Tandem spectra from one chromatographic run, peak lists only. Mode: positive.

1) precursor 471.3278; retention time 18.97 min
strong (>30%): 425.3407
medium (5-30%): 177.1634 187.1435 201.1627 203.1740 205.1584 213.1586 219.1674 247.1710 407.3276 408.3328 426.3386 427.3394
weak (<5%): 426.4572

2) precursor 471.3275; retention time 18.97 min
strong (>30%): 425.3394 426.3427
medium (5-30%): 163.1309 201.1639 203.1895 205.1604 205.2316 219.1765 247.1757 251.1651 315.2314 329.2299 407.3219 453.3371

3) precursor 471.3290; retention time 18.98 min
strong (>30%): 425.3357 426.3432
medium (5-30%): 81.0684 119.0823 121.0992 175.1488 177.1574 187.1508 201.1656 203.1750 205.1608 219.1683 247.1648 407.3314

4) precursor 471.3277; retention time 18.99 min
strong (>30%): 205.1581 425.3398 426.3441
medium (5-30%): 107.0893 163.1503 189.1523 201.1603 207.1732 219.1763 247.1634 261.1968 407.3299 427.3429 453.3442

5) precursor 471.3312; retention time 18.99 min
strong (>30%): 205.1542 425.3425 426.3454
medium (5-30%): 161.1304 175.1421 177.1158 177.1655 187.1447 201.1649 219.1748 407.3238 408.3361 453.3409 471.3354

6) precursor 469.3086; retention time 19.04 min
strong (>30%): 233.1533 425.3386
medium (5-30%): 147.1165 175.1464 177.1608 189.1628 201.1784 205.1575 207.1717 219.1725 234.1526 405.3235 407.3389 423.3291

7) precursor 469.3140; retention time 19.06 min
strong (>30%): 207.1748 233.1530
medium (5-30%): 119.0813 175.1487 189.1621 205.1568 234.1559 235.1686 423.3292 424.3230 425.3418 451.3307
weak (<5%): 107.0859 173.1383

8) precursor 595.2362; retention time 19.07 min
strong (>30%): 142.1264

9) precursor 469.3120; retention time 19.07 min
strong (>30%): 233.1531
medium (5-30%): 175.1466 189.1655 205.1567 207.1740 208.1736 234.1554 235.1651 423.3300
weak (<5%): 149.1334 187.1485 424.3200 425.3332 451.3226

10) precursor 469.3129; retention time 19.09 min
strong (>30%): 233.1526
medium (5-30%): 175.1482 177.1602 187.1453 189.1627 205.1563 207.1731 234.1567 423.3244 424.3319
weak (<5%): 119.0849 121.0993 219.1792 235.1705

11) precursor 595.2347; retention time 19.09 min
strong (>30%): 284.1803

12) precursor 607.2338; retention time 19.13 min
strong (>30%): 97.0595 414.2010 431.7709 547.2656 579.3139
medium (5-30%): 437.2887

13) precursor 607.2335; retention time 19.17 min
strong (>30%): 273.1769 547.2278 548.2393 571.5295 579.2573

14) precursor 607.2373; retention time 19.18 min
strong (>30%): 99.0531 182.1311 215.1734 547.2244 579.2328 580.2579

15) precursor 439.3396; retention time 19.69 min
strong (>30%): 189.1631 191.1783 203.1785 205.1919
medium (5-30%): 81.0691 95.0828 109.0993 135.1130 149.1302 161.1291 217.2074 231.2133 235.1663 249.1837

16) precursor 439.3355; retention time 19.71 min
strong (>30%): 149.1339 189.1657 191.1756 203.1780
medium (5-30%): 95.0900 121.0977 135.1140 161.1275 201.1635 204.1812 205.1914 221.1900 249.1819 250.1809

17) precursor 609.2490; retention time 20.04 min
strong (>30%): 333.2269 387.2354 531.2141 531.2655 591.2669 603.3236 607.2700

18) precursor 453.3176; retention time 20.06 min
strong (>30%): 189.1609 201.1630 205.1555 219.1729 247.1668 407.3279
medium (5-30%): 95.0841 107.0839 121.1015 133.0982 161.1353 187.1450 203.1800 235.1691

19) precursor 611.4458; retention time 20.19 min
strong (>30%): 609.2643
medium (5-30%): 147.1094 259.1975 333.2422 335.2457 424.6983 450.4642 517.3367 520.4278 527.4028 592.2760

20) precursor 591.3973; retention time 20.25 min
strong (>30%): 411.3593
medium (5-30%): 173.1763 412.3630 413.4101 429.3673
weak (<5%): 243.2122 430.3903

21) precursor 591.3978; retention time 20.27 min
strong (>30%): 411.3586 412.3623
medium (5-30%): 273.2225 374.9317 413.3985 429.3629
weak (<5%): 303.2603 430.3560

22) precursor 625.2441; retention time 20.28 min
strong (>30%): 521.2864 538.2602 565.2448 566.2508 581.2754 607.2346 608.2703
medium (5-30%): 321.3648 401.4265 421.2867 503.2307 539.2559 548.3550 582.3005

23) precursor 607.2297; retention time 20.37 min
strong (>30%): 283.0587 547.2004 594.4661

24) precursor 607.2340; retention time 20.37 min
strong (>30%): 314.2415 547.2237 547.3399 548.1967

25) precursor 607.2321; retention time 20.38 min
strong (>30%): 123.1108 149.1451 591.2371

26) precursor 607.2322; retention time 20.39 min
strong (>30%): 547.2369 548.2237
medium (5-30%): 441.4073

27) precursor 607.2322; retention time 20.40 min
strong (>30%): 229.1532 547.2300 547.3463 548.2272

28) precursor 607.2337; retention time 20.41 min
strong (>30%): 547.2275 548.2657
medium (5-30%): 137.1531 173.1288 528.1195 592.0143

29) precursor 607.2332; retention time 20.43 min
strong (>30%): 386.2997 547.2357 548.2386
medium (5-30%): 93.0490 406.1880 548.3411

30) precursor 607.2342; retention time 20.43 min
strong (>30%): 93.0644 408.0318 547.2341 548.2329

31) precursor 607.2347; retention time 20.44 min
strong (>30%): 455.1710 547.2280 548.2045

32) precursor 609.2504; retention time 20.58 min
strong (>30%): 495.2521 591.2464 591.3426 592.2695 607.2321
medium (5-30%): 551.2891

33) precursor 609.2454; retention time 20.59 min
strong (>30%): 591.2618 592.2681 607.2759
medium (5-30%): 421.1950 577.2510

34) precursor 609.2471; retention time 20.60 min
strong (>30%): 591.2590 592.2641
medium (5-30%): 428.0339 531.2301 532.2470 559.2533 559.3048 607.2502

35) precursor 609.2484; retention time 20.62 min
strong (>30%): 591.2534 592.2620
medium (5-30%): 219.1654 433.0130 531.2350 532.2467 548.2499 549.2411 550.2480 559.2332 593.2599
weak (<5%): 551.2214 577.2293 607.2746

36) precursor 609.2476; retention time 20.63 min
strong (>30%): 591.2550 592.2590
medium (5-30%): 531.2347 532.2509 549.2759 550.2595 559.2430 577.2341 593.2548

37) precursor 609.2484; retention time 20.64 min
strong (>30%): 591.2571 592.2608
medium (5-30%): 531.2339 532.2366 549.2479 550.2568 559.2305 593.2614
weak (<5%): 531.3398 577.2453

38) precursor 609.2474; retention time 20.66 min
strong (>30%): 591.2574 592.2592
medium (5-30%): 531.2388 559.2294 593.2592
weak (<5%): 550.2435

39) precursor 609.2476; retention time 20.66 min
strong (>30%): 591.2564 592.2582
medium (5-30%): 531.2379 550.2499 559.2234 593.2535
weak (<5%): 577.2343

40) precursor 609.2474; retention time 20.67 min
strong (>30%): 591.2579 592.2566
medium (5-30%): 531.2384 559.2359 593.2573

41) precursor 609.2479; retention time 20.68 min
strong (>30%): 591.2574 592.2584
medium (5-30%): 531.2316 559.2300 593.2589
weak (<5%): 532.2417

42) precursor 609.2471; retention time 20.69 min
strong (>30%): 591.2576 592.2606
medium (5-30%): 531.2374 532.2349 559.2286 577.2329 593.2672

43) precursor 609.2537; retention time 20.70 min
strong (>30%): 591.2567 592.2604
medium (5-30%): 531.2413 559.2302 577.2267 593.2651

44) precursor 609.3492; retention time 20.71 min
strong (>30%): 591.2589 592.2565
medium (5-30%): 531.2363 559.2299 560.2443 593.2563
weak (<5%): 549.2407

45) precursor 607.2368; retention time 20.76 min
strong (>30%): 591.2525 592.2723
medium (5-30%): 179.1478 459.1997 494.3575 510.2161 516.0634 531.2706 547.2236 548.2316 549.2695 559.2720 577.2526 592.3695

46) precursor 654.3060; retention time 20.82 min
strong (>30%): 637.3049 638.3026
medium (5-30%): 484.3483 525.1427 581.2292 582.2241 583.2530 639.3029
weak (<5%): 299.2418

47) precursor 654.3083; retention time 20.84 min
strong (>30%): 637.2972 638.3068
medium (5-30%): 581.2409 582.2436 637.5532 639.2679
weak (<5%): 525.1780 581.1697 583.2468 585.3458 610.3031

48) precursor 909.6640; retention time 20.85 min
strong (>30%): 409.3439 437.3373 455.3493 456.3546
medium (5-30%): 177.1606 203.1739 205.1595 249.1851 410.3460 411.3579 438.3372 457.3479 909.6526
weak (<5%): 327.2118

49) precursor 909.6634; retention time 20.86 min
strong (>30%): 409.3419 437.3409 455.3481
medium (5-30%): 205.1583 391.3369 410.3430 438.3406 456.3597
weak (<5%): 177.1603 201.1593 203.1838 392.3405 411.3600 457.3604

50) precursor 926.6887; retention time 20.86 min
strong (>30%): 455.3451 472.3711
medium (5-30%): 409.3542 437.3482 438.3496 456.3521 473.3775
weak (<5%): 203.1752 261.1718 392.3715 410.3380 455.4942 457.3765 474.3837

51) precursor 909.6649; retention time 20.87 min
strong (>30%): 409.3455 437.3373 455.3488 456.3539
medium (5-30%): 177.1617 205.1599 410.3497 411.3522 438.3438
weak (<5%): 203.1776 249.1852 391.3287 439.3427 457.3652

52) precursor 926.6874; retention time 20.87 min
strong (>30%): 455.3505 456.3519 472.3744
medium (5-30%): 409.3415 437.3451 438.3374 473.3918
weak (<5%): 205.1598 410.3324 438.4515 457.3590 472.5497 474.3899 669.8202

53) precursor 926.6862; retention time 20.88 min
strong (>30%): 455.3482 456.3557 472.3733
medium (5-30%): 409.3428 437.3393 438.3332 457.3653 473.3754
weak (<5%): 262.1932 391.3174 410.3488 455.5107 472.5089 474.3817

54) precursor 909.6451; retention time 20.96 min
strong (>30%): 409.3429 455.3493 456.3524
medium (5-30%): 205.1567 249.1842 410.3490 437.3375 438.3636
weak (<5%): 177.1636 203.1791 206.1686 391.3280 411.3540 457.3543

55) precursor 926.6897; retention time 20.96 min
strong (>30%): 455.3496 456.3509 472.3755
medium (5-30%): 409.3410 437.3339 438.3372 457.3542 473.3785
weak (<5%): 177.1575 205.1646 410.3486 474.3722 642.4073 910.7050

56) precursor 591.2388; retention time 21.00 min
strong (>30%): 81.0746 193.2056 508.3111 589.2397

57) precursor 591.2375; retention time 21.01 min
strong (>30%): 67.0512 531.3109 532.2417 565.6844 589.2313

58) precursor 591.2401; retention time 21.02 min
strong (>30%): 107.0945 533.2741 587.4901 589.2377 589.3074

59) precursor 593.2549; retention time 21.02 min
strong (>30%): 591.2510
medium (5-30%): 368.2556 461.2806 533.2507 534.2591

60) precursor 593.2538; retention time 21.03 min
strong (>30%): 533.2556 591.2508
medium (5-30%): 533.3238 534.2776 591.3505

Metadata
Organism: Eremophila cryptothrix
Acquired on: micrOTOF-Q II
Material: leaf extract
Phylogenetic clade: h11
Setting: eremean
Project: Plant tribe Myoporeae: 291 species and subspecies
